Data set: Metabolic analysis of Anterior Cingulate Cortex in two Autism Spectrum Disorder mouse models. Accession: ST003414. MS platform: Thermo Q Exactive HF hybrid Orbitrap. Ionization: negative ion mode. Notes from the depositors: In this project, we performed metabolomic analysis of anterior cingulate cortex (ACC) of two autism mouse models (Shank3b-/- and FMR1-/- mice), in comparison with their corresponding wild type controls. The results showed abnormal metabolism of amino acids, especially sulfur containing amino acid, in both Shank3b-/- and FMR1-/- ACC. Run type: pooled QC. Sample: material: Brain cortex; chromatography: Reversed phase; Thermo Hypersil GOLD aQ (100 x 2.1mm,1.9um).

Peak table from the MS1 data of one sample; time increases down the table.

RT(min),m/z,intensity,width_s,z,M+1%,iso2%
1.19,754.9462,5.4e4,4,-,-,-
1.19,722.9685,5.1e4,4,-,-,-
1.19,733.9216,5.0e4,4,-,-,-
1.19,741.9121,4.8e4,4,-,-,-
1.19,641.9281,4.6e4,4,-,-,-
1.19,552.8884,4.0e4,4,-,-,-
1.19,635.1250,3.7e4,4,-,-,-
1.19,625.9562,3.5e4,6,-,-,-
1.21,531.9543,2.6e5,4,-,-,-
1.21,716.9079,2.3e5,4,-,-,-
1.21,585.8841,2.1e5,3,-,-,-
1.21,627.8694,2.0e5,3,-,-,-
1.21,574.9660,2.0e5,3,1,55,-
1.21,705.8429,1.9e5,3,-,-,-
1.21,667.8880,1.8e5,4,-,-,-
1.21,558.8459,1.7e5,4,-,-,-
1.21,600.8314,1.6e5,3,-,-,-
1.21,649.1039,1.6e5,4,1,35,32
1.21,538.8312,1.6e5,3,-,-,-
1.21,547.9284,1.5e5,4,-,-,-
1.21,571.9067,1.5e5,3,-,-,-
1.21,732.8818,1.5e5,4,1,37,-
1.21,537.9621,1.5e5,4,-,-,-
1.21,700.9333,1.5e5,3,-,-,-
1.21,673.8962,1.5e5,4,-,-,-
1.21,612.9225,1.4e5,4,-,-,-
1.21,633.1299,1.4e5,4,-,-,-
1.21,613.9298,1.4e5,4,-,-,-
1.21,616.8046,1.3e5,4,-,-,-
1.21,540.8282,1.3e5,5,-,-,-
1.21,585.9141,1.3e5,4,-,-,-
1.21,694.9256,1.3e5,6,-,-,-
1.21,556.8021,1.2e5,3,-,-,-
1.21,554.8043,1.2e5,3,-,-,-
1.21,524.8923,1.2e5,6,-,-,-
1.21,555.9327,1.1e5,3,-,-,-
1.21,645.8410,1.1e5,3,-,-,-
1.21,814.8842,1.1e5,5,-,-,-
1.21,581.8416,1.1e5,4,-,-,-
1.21,852.8387,1.1e5,4,-,-,-
1.21,629.8664,1.0e5,3,-,-,-
1.21,567.8663,1.0e5,5,-,-,-
1.21,629.9039,9.4e4,3,-,-,-
1.21,591.9489,9.2e4,4,-,-,-
1.21,540.8648,8.6e4,4,-,-,-
1.21,515.9804,8.3e4,4,-,-,-
1.21,509.9733,8.1e4,4,-,-,-
1.21,551.9302,8.1e4,3,-,-,-
1.21,523.8826,7.9e4,3,-,-,-
1.21,634.9874,7.9e4,4,-,-,-
1.21,763.8010,7.9e4,3,-,-,-
1.21,617.0445,7.7e4,3,-,-,-
1.21,691.8673,7.4e4,3,-,-,-
1.21,701.8010,7.4e4,4,-,-,-
1.21,596.9780,7.0e4,3,-,-,-
1.21,595.0616,6.9e4,3,-,-,-
1.21,669.8864,6.7e4,4,-,-,-
1.21,707.8417,6.7e4,5,-,-,-
1.21,612.9520,6.6e4,3,-,-,-
1.21,587.8829,6.3e4,6,-,-,-
1.21,730.9948,5.5e4,3,-,-,-
1.21,792.9032,5.4e4,4,-,-,-
1.21,750.0042,5.2e4,4,-,-,-
1.21,738.9416,4.9e4,4,-,-,-
1.21,663.9373,4.8e4,3,-,-,-
1.21,563.9294,4.5e4,4,-,-,-
1.21,647.9912,4.0e4,5,-,-,-
1.21,749.8608,3.9e4,4,-,-,-
1.21,604.8938,3.4e4,3,-,-,-
1.23,643.8427,1.4e5,3,-,-,-
1.23,528.9652,9.5e4,3,-,-,-
1.23,501.9267,7.1e4,3,-,-,-
1.23,671.0857,6.8e4,4,-,-,-
1.23,791.0322,6.7e4,3,-,-,-
1.23,567.9048,6.6e4,3,-,-,-
1.23,512.9910,6.5e4,3,-,-,-
1.23,574.9918,6.1e4,3,-,-,-
1.23,753.0757,5.8e4,2,-,-,-
1.23,523.0793,5.4e4,2,-,-,-
1.23,630.0103,3.8e4,3,-,-,-
1.23,742.0130,3.2e4,3,-,-,-
1.24,644.0342,2.2e5,4,-,-,-
1.24,628.0603,1.8e5,3,-,-,-
1.24,585.0816,4.4e4,5,-,-,-
1.24,639.0566,2.5e4,3,-,-,-
1.25,604.0736,6.6e4,4,-,-,-
1.25,555.9818,4.4e4,2,-,-,-
1.25,505.9918,9.7e4,5,-,-,-
1.25,518.0260,4.5e4,2,-,-,-
1.25,583.0209,4.4e4,2,-,-,-
1.25,502.0521,3.2e4,2,-,-,-
1.25,561.9636,2.8e4,2,-,-,-
1.25,512.9706,2.5e4,2,-,-,-
1.25,577.1353,2.4e4,2,-,-,-
1.25,665.0234,2.4e4,2,-,-,-
1.25,512.9457,2.2e4,1,-,-,-
1.26,532.0628,4.2e4,2,-,-,-
1.26,526.9819,4.1e4,2,-,-,-
1.26,564.0103,3.0e4,2,1,59,-
1.26,513.0532,2.8e4,2,-,-,-
1.26,511.0083,2.8e4,2,-,-,-
1.26,630.0400,2.5e4,2,-,-,-
1.26,621.9740,2.4e4,2,-,-,-
1.26,600.8658,2.2e4,2,-,-,-
1.26,548.0364,5.1e4,2,-,-,-
1.26,521.9256,3.7e4,2,-,-,-
1.26,600.0282,3.4e4,3,-,-,-
1.26,567.0452,3.3e4,2,-,-,-
1.26,542.9565,3.0e4,2,-,-,-
1.26,515.9177,2.8e4,2,-,-,-
1.26,624.9593,2.6e4,3,-,-,-
1.26,527.0098,2.5e4,3,-,-,-
1.26,646.0131,2.4e4,1,-,-,-
1.26,553.0561,2.4e4,1,-,-,-
1.26,604.0102,2.2e4,1,-,-,-
1.26,837.9254,2.2e4,2,-,-,-
1.26,680.9960,2.1e4,2,-,-,-
1.27,520.9992,6.7e4,3,-,-,-
1.27,543.9913,5.2e4,2,-,-,-
1.27,559.9652,4.7e4,2,-,-,-
1.27,543.9466,4.6e4,3,-,-,-
1.27,627.9324,4.4e4,2,-,-,-
1.27,641.9695,4.1e4,2,-,-,-
1.27,562.9098,3.9e4,3,-,-,-
1.27,542.9834,3.4e4,3,-,-,-
1.27,578.9769,3.4e4,2,-,-,-
1.27,581.0197,3.1e4,2,-,-,-
1.27,539.0188,3.1e4,1,-,-,-
1.27,667.9958,3.0e4,3,-,-,-
1.27,739.9490,3.0e4,2,-,-,-
1.27,536.9733,3.0e4,2,-,-,-
1.27,663.0232,2.9e4,2,-,-,-
1.27,558.9552,2.8e4,2,-,-,-
1.27,519.0612,2.7e4,2,-,-,-
1.27,574.0021,2.7e4,1,-,-,-
1.27,502.9168,2.7e4,3,-,-,-
1.27,676.9505,2.7e4,2,-,-,-
1.27,528.9442,2.6e4,3,-,-,-
1.27,698.0050,2.5e4,2,-,-,-
1.27,507.9714,2.5e4,1,-,-,-
1.27,622.8740,2.5e4,2,-,-,-
1.27,537.8988,2.5e4,2,-,-,-
1.27,625.9951,2.4e4,2,-,-,-
1.27,713.9798,2.4e4,2,-,-,-
1.27,589.9761,2.4e4,1,-,-,-
1.27,557.0209,2.3e4,2,-,-,-
1.27,566.9816,2.3e4,2,-,-,-
1.27,695.8998,2.2e4,2,-,-,-
1.27,678.9971,2.1e4,2,-,-,-
1.27,505.0253,6.9e4,3,-,-,-
1.27,529.9549,6.3e4,2,-,-,-
1.27,535.0359,6.2e4,3,-,-,-
1.27,611.9587,6.1e4,2,-,-,-
1.27,616.0024,4.0e4,3,-,-,-
1.27,523.0456,3.3e4,1,-,-,-
1.27,693.9608,2.8e4,2,-,-,-
1.27,647.0495,2.6e4,2,-,-,-
1.27,545.9271,2.6e4,2,-,-,-
1.27,524.9824,2.6e4,2,-,-,-
1.27,580.9370,2.6e4,3,-,-,-
1.27,575.9380,2.2e4,2,-,-,-
1.27,545.0276,2.1e4,2,-,-,-
1.27,681.9922,2.1e4,3,-,-,-
1.27,723.9736,2.1e4,2,-,-,-
1.28,530.9910,6.6e4,3,-,-,-
1.28,513.9813,6.2e4,2,-,-,-
1.28,551.0093,6.2e4,2,-,-,-
1.28,633.0127,5.7e4,2,-,-,-
1.28,561.0020,5.0e4,2,-,-,-
1.28,592.9503,4.2e4,2,-,-,-
1.28,581.9491,4.2e4,2,-,-,-
1.28,597.9220,4.1e4,2,-,-,-
1.28,509.0084,4.0e4,2,-,-,-
1.28,595.9856,4.0e4,2,-,-,-
1.28,594.9486,3.8e4,3,-,-,-
1.28,646.9423,3.8e4,2,-,-,-
1.28,709.9362,3.8e4,2,-,-,-
1.28,618.9762,3.8e4,1,-,-,-
1.28,648.9863,3.5e4,2,-,-,-
1.28,658.9794,3.5e4,2,-,-,-
1.28,570.0192,3.3e4,3,-,-,-
1.28,585.9924,3.1e4,3,-,-,-
1.28,679.9230,3.0e4,5,-,-,-
1.28,657.9446,2.7e4,2,-,-,-
1.28,756.9574,2.7e4,2,-,-,-
1.28,662.9148,2.6e4,2,-,-,-
1.28,630.9686,2.6e4,2,-,-,-
1.28,725.9099,2.5e4,2,-,-,-
1.28,508.9252,2.4e4,2,-,-,-
1.28,643.0049,2.4e4,1,-,-,-
1.28,554.9098,2.4e4,2,-,-,-
1.28,654.9979,2.3e4,2,-,-,-
1.28,591.0119,2.2e4,2,-,-,-
1.28,644.9420,7.5e4,3,-,-,-
1.28,562.9389,7.5e4,2,-,-,-
1.28,576.9763,6.0e4,2,-,-,-
1.28,726.9466,4.6e4,1,-,-,-
1.28,674.9534,4.2e4,2,-,-,-
1.28,612.9940,4.0e4,1,-,-,-
1.28,660.9161,3.9e4,3,-,-,-
